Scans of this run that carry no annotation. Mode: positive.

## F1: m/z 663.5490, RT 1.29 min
Peak m/z,RA
219.116,133
477.866,104
495.210,311
496.221,176
549.352,148
551.348,891
552.259,137
592.928,118
607.326,1000
608.360,296

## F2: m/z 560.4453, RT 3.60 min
Peak m/z,RA
217.029,1000
217.144,269
376.241,216
385.179,242
466.085,229
471.803,278
479.084,316
515.179,340
541.062,206
541.309,258

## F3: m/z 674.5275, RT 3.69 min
Peak m/z,RA
244.108,360
245.058,75
500.209,57
504.149,1000
505.173,405
506.141,99
544.149,65
632.053,63
638.150,58
639.878,84

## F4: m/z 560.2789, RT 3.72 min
Peak m/z,RA
217.067,1000
441.201,434
496.983,640
508.022,504
509.744,432
522.858,512
525.082,421
527.866,419
541.377,786
543.179,968

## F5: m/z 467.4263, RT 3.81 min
Peak m/z,RA
258.866,324
271.897,239
354.928,169
374.043,176
393.920,181
423.179,453
430.087,345
446.022,167
451.211,262
457.742,1000

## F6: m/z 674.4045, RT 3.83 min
Peak m/z,RA
244.096,237
245.066,99
366.242,109
470.086,119
504.164,1000
505.169,272
611.010,194
612.306,180
617.835,125
655.991,119

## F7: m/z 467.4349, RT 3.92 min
Peak m/z,RA
218.928,1000
276.133,513
291.115,548
309.178,577
374.147,450
375.803,447
376.335,379
422.085,843
423.130,868
448.842,388

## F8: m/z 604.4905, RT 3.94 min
Peak m/z,RA
226.993,66
326.155,182
360.179,125
441.097,53
461.181,123
471.179,53
489.143,1000
490.136,308
550.491,47
586.171,66

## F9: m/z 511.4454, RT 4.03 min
Peak m/z,RA
312.149,268
379.152,277
397.834,158
405.151,229
423.189,281
467.208,1000
482.959,151
492.077,305
493.170,438
495.140,149

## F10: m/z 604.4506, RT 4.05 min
Peak m/z,RA
326.113,361
376.102,134
416.178,176
441.020,210
461.179,199
487.116,132
489.149,1000
490.053,288
585.520,195
586.159,199

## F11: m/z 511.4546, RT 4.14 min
Peak m/z,RA
309.777,289
379.178,271
423.194,283
440.183,359
455.553,638
460.428,333
467.206,1000
486.803,516
490.741,279
493.113,272

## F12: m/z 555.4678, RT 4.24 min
Peak m/z,RA
263.022,222
423.110,268
449.101,208
467.167,294
491.313,200
508.616,211
511.160,1000
512.316,520
537.214,495
539.077,367

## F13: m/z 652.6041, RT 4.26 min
Peak m/z,RA
227.048,62
244.100,782
245.087,81
381.262,32
409.223,105
440.182,1000
441.166,214

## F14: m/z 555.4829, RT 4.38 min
Peak m/z,RA
244.991,439
248.991,607
370.987,917
408.129,448
512.321,559
519.980,1000
521.959,497
536.026,439
539.200,942
546.616,482

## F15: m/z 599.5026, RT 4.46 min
Peak m/z,RA
431.303,524
529.087,501
537.288,687
555.278,1000
556.121,744
557.338,835
561.178,632
562.113,602
580.133,445
583.140,445

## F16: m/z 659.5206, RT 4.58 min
Peak m/z,RA
245.039,458
273.068,72
489.154,1000
490.210,234
570.035,63
598.246,48
600.230,76
619.249,47
621.977,46
640.072,44

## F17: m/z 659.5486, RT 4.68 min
Peak m/z,RA
245.054,337
369.335,149
489.206,1000
490.180,185
571.428,135
595.921,198
599.202,162
617.430,214
619.319,215
621.871,161

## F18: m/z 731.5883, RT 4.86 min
Peak m/z,RA
226.097,359
244.089,809
339.800,305
488.289,1000
555.250,339
634.900,337
669.170,432
695.593,304
709.553,326
715.278,641

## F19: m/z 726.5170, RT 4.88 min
Peak m/z,RA
239.147,71
337.193,62
514.229,75
679.877,71
684.149,77
706.330,156
707.968,87
709.308,1000
710.262,223
724.356,426

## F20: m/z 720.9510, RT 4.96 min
Peak m/z,RA
394.248,93
412.256,378
413.296,158
414.321,37
574.314,1000
575.284,362
576.281,184
577.320,32
704.401,399
705.332,94

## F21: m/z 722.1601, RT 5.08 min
Peak m/z,RA
414.309,39
558.317,31
576.281,92
577.310,51
704.381,1000
705.336,489
706.367,143
720.452,34

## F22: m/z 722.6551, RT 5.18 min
Peak m/z,RA
396.335,113
414.204,67
576.296,269
577.273,77
671.854,78
685.003,61
704.391,1000
705.326,391
706.421,377
720.341,153

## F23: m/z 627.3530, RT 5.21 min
Peak m/z,RA
229.107,390
355.130,80
383.171,1000
384.113,318
508.178,95
530.231,231
591.680,98
609.186,149
611.120,118
618.148,90

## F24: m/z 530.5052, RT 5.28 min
Peak m/z,RA
229.124,1000
230.129,174
302.119,476
303.088,65
376.203,637
377.143,153
399.162,77
512.242,170
520.060,62
520.722,75

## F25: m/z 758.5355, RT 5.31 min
Peak m/z,RA
344.151,339
345.211,46
588.196,1000
589.181,157
703.045,39
721.214,58
739.299,52
740.140,40
740.348,42
747.585,40

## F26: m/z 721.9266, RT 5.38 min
Peak m/z,RA
412.280,381
413.318,119
414.279,269
574.301,695
575.323,269
576.298,1000
577.335,388
704.377,681
705.362,260
720.387,884

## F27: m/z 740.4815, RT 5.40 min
Peak m/z,RA
414.256,93
432.312,395
433.350,93
594.294,1000
595.263,305
596.271,92
720.365,487
721.354,273
722.412,130
738.369,86

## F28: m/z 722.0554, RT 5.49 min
Peak m/z,RA
412.314,81
414.296,251
415.287,75
574.329,100
575.319,51
576.318,1000
577.305,333
578.319,90
704.357,107
720.400,195

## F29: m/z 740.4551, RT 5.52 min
Peak m/z,RA
382.299,201
396.312,153
432.272,500
592.327,217
594.274,930
595.298,175
666.839,197
720.360,1000
721.493,501
738.413,312

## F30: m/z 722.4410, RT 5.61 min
Peak m/z,RA
378.304,936
379.298,287
396.322,316
398.316,169
414.318,376
576.320,898
577.373,206
578.382,196
704.413,1000
705.393,484

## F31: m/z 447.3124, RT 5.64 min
Peak m/z,RA
209.172,657
237.125,1000
265.154,349
276.083,160
364.303,128
385.003,147
412.059,124
429.009,199
430.138,200
431.005,174

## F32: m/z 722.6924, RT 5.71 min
Peak m/z,RA
378.286,572
396.293,140
414.300,252
576.294,659
577.355,241
578.365,160
704.393,1000
705.327,395
706.353,141
720.303,167

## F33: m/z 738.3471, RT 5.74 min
Peak m/z,RA
430.316,168
590.324,164
591.370,71
592.275,362
593.320,140
719.127,86
720.369,1000
721.381,606
722.386,100
736.405,129

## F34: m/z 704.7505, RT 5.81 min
Peak m/z,RA
364.357,218
396.298,352
397.313,192
398.317,654
399.270,171
558.329,1000
559.375,394
560.320,872
688.344,509
689.383,156

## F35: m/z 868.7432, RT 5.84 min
Peak m/z,RA
380.306,51
398.339,606
399.368,189
560.343,62
706.424,1000
707.358,417
708.397,101
722.427,997
723.338,354
724.387,96

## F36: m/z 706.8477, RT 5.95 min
Peak m/z,RA
380.390,43
398.302,309
399.289,80
560.313,1000
561.295,330
562.319,47

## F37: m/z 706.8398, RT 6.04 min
Peak m/z,RA
380.270,34
398.327,404
399.321,112
560.323,1000
561.279,283
562.390,102

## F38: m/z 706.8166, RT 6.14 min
Peak m/z,RA
366.230,33
380.317,76
398.294,286
399.278,60
560.329,1000
561.312,348
562.348,45

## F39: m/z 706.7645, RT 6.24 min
Peak m/z,RA
380.330,62
398.306,332
399.293,96
560.350,1000
561.297,336
562.353,69

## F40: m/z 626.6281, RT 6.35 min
Peak m/z,RA
298.184,184
381.213,263
383.280,236
411.273,141
494.284,583
495.331,175
512.268,170
513.268,168
608.309,1000
609.310,346

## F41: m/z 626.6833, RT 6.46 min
Peak m/z,RA
298.180,171
381.237,243
383.262,280
399.247,122
494.293,420
495.310,121
512.260,162
513.313,117
608.336,1000
609.298,382

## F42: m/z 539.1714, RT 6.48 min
Peak m/z,RA
481.006,91
496.030,1000
497.044,311
498.064,58
498.986,344
500.014,101
511.022,123

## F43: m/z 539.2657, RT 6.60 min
Peak m/z,RA
466.989,280
468.017,468
468.972,207
496.015,874
496.979,321
498.978,1000
500.000,300
507.938,180
508.968,129
511.047,321

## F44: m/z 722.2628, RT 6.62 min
Peak m/z,RA
379.235,414
397.251,490
415.248,365
574.378,249
690.334,673
691.392,226
703.347,468
704.408,1000
705.376,637
720.418,785

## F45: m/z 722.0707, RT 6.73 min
Peak m/z,RA
213.140,231
377.325,381
395.287,411
396.274,225
397.337,246
413.258,335
415.337,245
575.343,407
703.353,1000
704.230,591

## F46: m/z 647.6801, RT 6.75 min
Peak m/z,RA
500.323,74
557.275,238
558.288,76
585.244,157
601.295,145
603.280,1000
604.262,295
619.345,101
629.296,741
630.240,255

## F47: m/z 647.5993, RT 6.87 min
Peak m/z,RA
557.318,285
585.272,184
601.344,203
603.261,1000
604.272,369
605.286,89
611.276,134
619.284,127
629.265,792
630.249,297

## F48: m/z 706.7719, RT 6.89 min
Peak m/z,RA
398.300,301
560.326,1000
561.316,286
562.261,81

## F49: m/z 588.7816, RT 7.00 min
Peak m/z,RA
181.101,142
209.098,188
322.131,1000
323.138,127
381.192,182
393.190,491
508.995,204
511.026,185
540.966,205
568.974,139

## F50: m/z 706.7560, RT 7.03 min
Peak m/z,RA
380.333,68
398.312,277
399.269,71
560.358,1000
561.325,395
562.282,89
625.197,106
647.438,51
669.158,40
688.155,38

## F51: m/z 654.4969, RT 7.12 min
Peak m/z,RA
326.204,144
409.198,186
411.322,250
428.252,134
522.323,307
541.285,105
572.326,174
573.305,144
636.337,1000
637.324,408

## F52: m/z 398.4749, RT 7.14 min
Peak m/z,RA
126.169,462
157.060,854
166.126,363
253.202,478
327.310,1000
380.205,361
381.193,321
382.244,575
383.139,507
396.349,889

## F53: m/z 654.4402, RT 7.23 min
Peak m/z,RA
326.205,184
411.289,172
496.362,748
497.344,340
522.306,273
574.315,1000
575.322,451
635.315,676
636.305,797
637.348,347

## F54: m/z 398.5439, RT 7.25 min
Peak m/z,RA
177.096,659
301.048,657
309.957,974
323.053,968
337.175,609
338.091,1000
352.209,609
355.180,887
366.170,790
384.078,656

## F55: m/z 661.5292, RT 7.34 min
Peak m/z,RA
557.300,130
585.287,121
601.319,127
611.251,58
617.272,1000
618.267,352
629.241,158
630.318,59
633.318,71
643.283,131

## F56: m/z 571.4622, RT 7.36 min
Peak m/z,RA
494.266,192
534.963,351
536.003,116
538.962,932
539.969,691
541.010,302
542.988,171
552.965,1000
553.955,394
555.074,156

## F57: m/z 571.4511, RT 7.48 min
Peak m/z,RA
525.011,195
535.019,254
538.977,835
539.966,617
540.998,489
542.939,155
552.980,1000
553.983,554
555.081,202
558.198,132

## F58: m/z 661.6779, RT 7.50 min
Peak m/z,RA
585.300,392
586.257,164
601.223,249
617.245,1000
617.388,277
618.282,519
629.278,601
630.269,322
643.258,359
645.358,167

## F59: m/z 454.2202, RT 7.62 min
Peak m/z,RA
267.068,177
290.057,1000
335.059,610
336.033,208
352.088,186
368.084,366
419.128,273
435.259,278
436.184,421
437.189,285

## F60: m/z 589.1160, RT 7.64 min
Peak m/z,RA
322.161,234
527.219,176
531.050,1000
531.964,578
532.986,342
558.217,194
570.046,273
571.029,415
571.373,146
571.959,186

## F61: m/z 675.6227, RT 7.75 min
Peak m/z,RA
585.301,246
586.294,77
613.300,119
629.343,141
631.328,1000
632.347,223
639.274,81
647.373,110
657.312,573
658.278,195

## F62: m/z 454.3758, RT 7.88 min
Peak m/z,RA
267.132,445
290.022,318
335.099,1000
336.077,286
352.117,366
406.152,339
418.189,233
419.100,347
436.119,600
437.099,187

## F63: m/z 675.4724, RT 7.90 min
Peak m/z,RA
494.346,160
559.249,227
585.309,163
631.286,1000
632.220,316
644.114,172
657.273,475
658.289,505
659.247,244
670.866,166

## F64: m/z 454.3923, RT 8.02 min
Peak m/z,RA
267.130,482
290.025,840
335.077,1000
352.103,362
368.162,338
406.142,424
419.092,609
435.261,364
436.153,507
437.126,312

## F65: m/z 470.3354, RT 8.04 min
Peak m/z,RA
305.948,261
387.222,1000
388.219,451
422.143,512
433.210,458
434.113,298
436.082,276
451.272,704
452.240,579
453.250,867

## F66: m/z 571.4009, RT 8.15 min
Peak m/z,RA
496.963,54
510.972,330
511.973,93
512.973,36
538.947,169
539.979,74
540.989,79
555.982,1000
556.945,317
557.952,45

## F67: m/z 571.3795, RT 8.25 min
Peak m/z,RA
511.017,340
512.021,141
523.005,87
525.043,131
538.975,174
539.992,125
552.990,373
553.985,100
555.963,1000
556.973,341

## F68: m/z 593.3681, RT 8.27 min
Peak m/z,RA
543.007,94
543.941,95
546.901,135
562.014,171
562.945,195
564.991,339
574.989,134
577.927,1000
578.931,375
579.894,95

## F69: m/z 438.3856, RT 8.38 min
Peak m/z,RA
144.112,267
269.109,587
274.060,1000
295.151,271
377.164,283
395.125,442
396.053,286
419.329,437
420.152,852
421.231,697

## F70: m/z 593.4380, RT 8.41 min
Peak m/z,RA
546.989,198
549.250,46
561.007,48
561.990,123
562.949,174
563.979,1000
564.974,279
575.443,41
576.981,72
577.922,70

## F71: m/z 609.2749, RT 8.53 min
Peak m/z,RA
295.982,208
307.992,293
320.965,326
334.951,88
335.945,1000
336.967,135
532.966,107
549.974,261
576.944,347
577.932,172

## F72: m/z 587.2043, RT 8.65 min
Peak m/z,RA
302.983,183
330.966,965
331.959,196
526.974,931
527.955,284
554.934,1000
555.927,338
569.146,156
570.990,268
571.977,159

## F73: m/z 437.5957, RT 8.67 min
Peak m/z,RA
159.990,84
181.008,87
257.060,96
259.021,89
277.169,102
303.068,1000
303.961,179
353.131,82
419.295,205
421.217,158

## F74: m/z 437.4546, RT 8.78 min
Peak m/z,RA
256.952,264
271.036,340
273.129,323
303.088,877
319.262,243
353.172,378
354.258,239
419.294,1000
420.287,652
421.284,350

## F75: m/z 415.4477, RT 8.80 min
Peak m/z,RA
119.091,1000
294.988,383
303.022,218
318.025,205
332.207,206
380.168,257
384.079,384
396.166,251
397.095,547
398.090,591

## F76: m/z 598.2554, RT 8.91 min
Peak m/z,RA
553.007,86
554.906,426
555.958,331
557.007,96
564.966,84
567.983,217
568.951,1000
569.993,450
570.957,150
582.900,86

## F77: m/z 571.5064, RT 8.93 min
Peak m/z,RA
511.000,281
511.985,126
538.955,181
540.065,130
541.046,593
542.023,150
553.073,147
555.016,661
555.969,1000
556.947,263

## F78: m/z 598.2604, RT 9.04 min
Peak m/z,RA
498.054,240
538.075,266
551.999,438
554.951,1000
555.900,253
569.002,521
570.065,365
579.169,590
580.096,475
581.306,283

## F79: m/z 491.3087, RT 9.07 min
Peak m/z,RA
405.048,63
407.033,601
408.045,144
432.999,1000
434.006,238
449.058,170
451.017,106
463.072,205
473.055,416
474.034,149

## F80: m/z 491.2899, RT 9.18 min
Peak m/z,RA
261.184,173
393.161,266
404.986,167
406.985,565
433.004,1000
433.989,253
448.955,241
463.093,159
473.006,458
474.052,412

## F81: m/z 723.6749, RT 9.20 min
Peak m/z,RA
414.102,151
441.095,303
455.075,263
555.089,394
557.050,215
569.102,146
582.144,1000
583.059,286
584.089,358
596.081,334

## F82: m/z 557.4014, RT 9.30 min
Peak m/z,RA
511.010,32
513.098,79
525.034,379
526.029,299
527.053,130
539.014,1000
540.003,353
541.022,75

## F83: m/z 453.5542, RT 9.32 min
Peak m/z,RA
187.157,264
212.115,116
227.127,117
323.189,129
337.179,817
338.174,257
355.196,346
417.309,227
435.265,1000
436.267,219

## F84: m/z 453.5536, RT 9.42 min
Peak m/z,RA
175.088,699
283.167,237
299.160,426
313.195,181
327.156,194
337.193,164
355.234,283
417.316,470
435.279,1000
436.274,213

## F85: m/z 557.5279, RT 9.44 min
Peak m/z,RA
273.014,48
286.988,105
511.068,34
513.095,54
525.009,466
526.032,374
527.022,94
539.043,1000
539.970,365
540.987,99

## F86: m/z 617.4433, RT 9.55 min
Peak m/z,RA
214.096,134
232.071,227
261.179,308
317.297,181
386.220,366
453.295,119
471.216,152
599.343,332
600.241,1000
601.285,233

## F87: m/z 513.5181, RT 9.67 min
Peak m/z,RA
293.141,114
311.178,304
417.297,275
435.310,727
436.272,202
453.292,712
454.269,198
459.220,103
495.280,1000
496.254,214

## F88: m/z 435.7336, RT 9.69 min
Peak m/z,RA
265.164,208
311.177,190
323.263,124
347.211,113
365.197,195
379.214,190
391.244,99
399.319,126
417.256,1000
418.285,305

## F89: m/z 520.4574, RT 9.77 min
Peak m/z,RA
184.045,293
502.254,1000
503.286,286
504.312,54

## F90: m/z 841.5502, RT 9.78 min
Peak m/z,RA
499.014,1000
757.061,939
758.042,400
766.034,390
781.046,386
808.085,519
809.042,724
823.072,512
826.048,960
827.030,342

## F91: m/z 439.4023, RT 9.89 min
Peak m/z,RA
267.181,155
281.244,106
307.207,136
309.177,160
313.178,80
355.227,58
403.318,339
404.306,114
421.340,1000
422.295,342

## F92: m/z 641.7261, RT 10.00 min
Peak m/z,RA
202.998,1000
470.268,102
526.332,125
557.138,99
602.180,99
624.140,110
624.367,101
625.124,141
626.061,125
631.940,181

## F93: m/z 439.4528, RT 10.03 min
Peak m/z,RA
199.096,69
299.106,74
307.196,158
309.236,133
323.240,88
403.285,172
420.286,265
421.296,1000
422.343,313
423.333,66

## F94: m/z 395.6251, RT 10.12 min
Peak m/z,RA
159.115,188
187.134,334
253.189,233
269.198,169
271.185,508
283.221,333
285.246,192
311.252,189
377.290,1000
378.280,202

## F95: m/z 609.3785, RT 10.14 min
Peak m/z,RA
311.138,226
403.190,150
433.295,148
529.224,348
530.260,178
531.163,179
549.195,1000
550.145,260
591.221,263
592.201,174

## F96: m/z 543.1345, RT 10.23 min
Peak m/z,RA
243.026,182
272.034,1000
272.992,150
285.035,86
510.018,63
511.048,239
512.070,63
524.077,209
525.047,947
526.039,374

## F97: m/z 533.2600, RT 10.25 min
Peak m/z,RA
381.084,484
391.312,260
417.242,717
418.233,279
435.273,903
453.283,1000
454.314,225
505.221,239
515.202,713
531.174,452

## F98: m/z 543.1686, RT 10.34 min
Peak m/z,RA
243.046,181
271.022,99
272.035,1000
273.006,122
375.234,101
393.257,471
511.084,139
524.009,205
525.031,861
526.023,286

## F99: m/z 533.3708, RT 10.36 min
Peak m/z,RA
239.131,199
325.189,245
391.237,193
417.257,740
418.311,146
435.295,1000
436.304,247
453.293,504
454.258,217
515.270,331

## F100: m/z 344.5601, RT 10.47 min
Peak m/z,RA
120.027,341
120.144,167
240.235,1000
241.241,236
244.966,184
256.991,262
320.373,289
323.741,186
326.243,299
334.147,302

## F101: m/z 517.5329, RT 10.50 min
Peak m/z,RA
322.340,93
365.092,281
366.088,90
391.063,120
393.093,144
401.260,147
419.296,1000
420.385,141
437.249,250
499.213,232

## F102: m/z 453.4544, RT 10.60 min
Peak m/z,RA
255.199,72
311.158,83
325.232,89
391.231,102
399.298,103
417.309,666
418.288,163
435.263,1000
436.299,242
437.275,99

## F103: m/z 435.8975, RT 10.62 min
Peak m/z,RA
283.163,131
291.244,117
307.300,122
323.187,118
347.155,139
399.297,209
400.244,131
417.280,1000
418.358,363
419.293,163

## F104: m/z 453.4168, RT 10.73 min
Peak m/z,RA
301.143,366
327.203,355
329.242,221
373.191,673
375.141,1000
417.245,265
423.301,175
433.218,185
434.234,168
435.260,513

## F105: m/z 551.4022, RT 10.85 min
Peak m/z,RA
227.070,107
243.090,115
271.120,124
287.121,471
303.115,192
331.094,113
425.174,879
426.150,210
465.186,1000
466.191,317

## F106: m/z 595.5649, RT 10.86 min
Peak m/z,RA
199.106,190
243.088,155
327.003,299
331.132,472
439.124,576
469.177,799
470.205,199
483.070,463
509.203,1000
510.148,217

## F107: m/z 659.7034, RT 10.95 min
Peak m/z,RA
232.155,234
303.279,468
359.305,214
377.270,194
428.314,222
495.316,125
513.323,159
641.406,385
642.346,1000
643.327,333

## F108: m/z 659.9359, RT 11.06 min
Peak m/z,RA
232.123,497
303.251,786
359.241,217
428.283,317
430.361,391
578.224,368
641.431,276
642.352,1000
643.341,312
644.327,319

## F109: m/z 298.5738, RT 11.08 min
Peak m/z,RA
121.108,112
161.112,56
186.209,299
199.021,402
252.084,204
268.272,493
279.209,251
280.897,1000

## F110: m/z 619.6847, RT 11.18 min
Peak m/z,RA
499.358,1000
500.327,252
501.283,67
539.289,136
540.275,42

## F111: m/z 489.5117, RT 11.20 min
Peak m/z,RA
267.211,383
311.129,280
351.091,531
365.100,346
391.220,985
392.205,298
393.202,344
409.252,1000
410.358,265
433.136,667

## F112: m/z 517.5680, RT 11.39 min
Peak m/z,RA
309.232,158
339.109,168
379.110,262
391.120,219
393.129,188
401.297,265
419.281,522
437.334,1000
438.330,288
461.218,240

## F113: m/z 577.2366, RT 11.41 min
Peak m/z,RA
393.119,42
401.307,51
419.272,121
420.263,39
461.211,34
517.241,1000
518.228,318

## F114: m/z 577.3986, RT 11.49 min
Peak m/z,RA
393.104,41
401.302,67
419.309,156
420.333,58
437.335,33
461.197,38
517.236,1000
518.207,380

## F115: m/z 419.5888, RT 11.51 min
Peak m/z,RA
267.142,295
277.179,361
295.155,221
305.210,209
319.183,484
349.178,202
363.241,349
375.280,248
401.305,1000
402.256,200

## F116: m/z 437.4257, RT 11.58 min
Peak m/z,RA
281.170,190
293.162,237
313.181,171
324.191,188
361.264,323
401.288,190
403.270,175
419.319,1000
420.359,247
421.272,260

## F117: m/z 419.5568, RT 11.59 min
Peak m/z,RA
267.217,222
277.186,311
293.185,230
305.181,266
319.253,376
363.228,388
375.272,288
377.272,314
401.281,1000
402.292,381

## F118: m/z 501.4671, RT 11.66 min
Peak m/z,RA
277.180,346
307.215,233
363.112,273
375.146,302
377.119,273
387.195,241
403.321,1000
404.300,323
421.319,578
445.204,421

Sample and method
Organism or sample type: Fungi
MS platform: amaZon X
Preparation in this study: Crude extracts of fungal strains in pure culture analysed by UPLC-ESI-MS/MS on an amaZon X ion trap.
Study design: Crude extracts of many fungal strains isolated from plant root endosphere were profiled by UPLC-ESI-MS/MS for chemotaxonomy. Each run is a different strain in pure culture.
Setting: root endosphere isolate
Method: UPLC-ESI-MS/MS, amaZon X
Material: crude extract of pure fungal culture
Project: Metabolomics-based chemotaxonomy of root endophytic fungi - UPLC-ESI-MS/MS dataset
